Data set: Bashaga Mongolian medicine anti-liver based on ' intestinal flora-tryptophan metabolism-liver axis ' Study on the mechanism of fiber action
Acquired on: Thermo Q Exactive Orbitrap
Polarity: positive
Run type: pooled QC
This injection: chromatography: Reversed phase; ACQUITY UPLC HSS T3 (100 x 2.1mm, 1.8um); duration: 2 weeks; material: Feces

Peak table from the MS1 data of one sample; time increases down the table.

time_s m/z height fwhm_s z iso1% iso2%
560 161.133 1.4e6 11 - - -
560 163.148 1.3e6 11 - - -
560 147.117 1.3e6 11 - - -
560 119.086 1.2e6 9 - - -
560 318.695 1.2e6 9 2 38 -
560 135.117 1.1e6 9 - - -
560 193.159 1.1e6 11 - - -
560 257.190 9.7e5 9 - - -
560 645.433 9.5e5 9 - - -
560 271.206 9.2e5 9 - - -
560 159.117 9.0e5 9 - - -
560 531.366 8.8e5 9 - - -
560 145.101 8.2e5 9 - - -
560 661.465 8.2e5 11 - - -
560 234.198 8.2e5 9 - - -
560 259.206 8.1e5 9 - - -
560 121.102 8.1e5 11 - - -
560 257.227 7.9e5 9 - - -
560 261.222 7.9e5 9 - - -
560 591.317 7.8e5 6 - - -
560 235.206 7.8e5 9 - - -
560 285.221 7.5e5 9 - - -
560 647.450 7.5e5 11 - - -
560 461.324 7.4e5 13 - - -
560 273.221 7.1e5 11 - - -
560 173.133 7.0e5 9 - - -
560 227.180 6.9e5 9 - - -
560 459.383 6.5e5 9 - - -
560 231.175 6.3e5 9 - - -
560 110.522 6.0e5 9 - - -
560 123.117 5.6e5 13 - - -
560 627.423 5.3e5 6 - - -
560 107.086 5.2e5 9 - - -
560 111.081 4.7e5 11 - - -
560 463.244 4.6e5 15 - - -
560 488.311 4.6e5 9 - - -
560 747.442 4.3e5 41 - - -
560 243.211 4.1e5 15 - - -
560 508.357 4.0e5 9 - - -
560 467.314 3.9e5 11 - - -
560 318.196 3.5e5 9 - - -
560 287.237 3.2e5 9 - - -
560 215.984 3.1e5 9 - - -
560 557.382 3.0e5 11 - - -
560 139.112 2.8e5 9 - - -
560 471.310 2.7e5 9 - - -
560 471.346 2.5e5 15 - - -
562 693.475 1.7e6 9 - - -
562 497.361 1.5e6 19 1 39 -
562 336.275 1.3e6 9 - - -
562 468.345 1.3e6 9 - - -
562 403.284 1.1e6 6 - - -
562 341.230 9.0e5 6 - - -
562 492.378 6.0e5 6 - - -
562 319.248 5.9e5 6 - - -
562 414.381 5.8e5 28 - - -
562 427.321 2.9e5 17 - - -
562 891.521 2.6e5 17 - - -
562 445.368 2.1e5 17 - - -
562 100.957 2.0e5 30 - - -
562 131.165 1.9e5 37 - - -
562 659.449 1.5e5 9 - - -
562 182.022 1.5e5 26 - - -
564 429.337 1.7e6 11 - - -
564 649.449 1.5e6 9 - - -
564 403.357 1.2e6 6 - - -
564 501.356 1.1e6 11 1 30 -
564 525.340 9.0e5 9 1 33 -
564 225.222 7.9e5 6 - - -
564 775.438 7.5e5 21 1 44 -
564 479.277 6.8e5 6 - - -
564 746.526 6.1e5 11 - - -
564 421.368 5.8e5 6 - - -
564 293.211 4.6e5 26 - - -
564 543.367 3.5e5 9 - - -
564 461.363 3.3e5 6 - - -
564 485.858 3.0e5 9 - - -
564 572.367 2.7e5 11 - - -
564 151.148 2.5e5 13 - - -
564 371.241 2.2e5 19 - - -
564 438.344 2.0e5 13 - - -
564 690.405 1.7e5 41 - - -
567 550.387 1.9e6 11 1 39 -
567 280.264 1.2e6 15 - - -
569 605.423 9.8e5 7 - - -
569 237.221 9.2e5 9 - - -
569 388.223 9.0e5 26 - - -
569 583.442 4.9e5 7 - - -
569 186.222 1.5e5 9 - - -
571 455.352 2.3e6 9 - - -
571 269.248 1.5e6 9 - - -
571 561.398 1.4e6 6 - - -
571 658.474 1.3e6 9 1 45 -
571 423.290 8.4e5 9 - - -
571 269.284 7.8e5 11 - - -
571 397.311 6.1e5 17 - - -
571 307.263 5.9e5 9 - - -
571 481.329 4.7e5 24 - - -
571 539.416 4.7e5 6 - - -
573 391.321 1.3e6 13 - - -
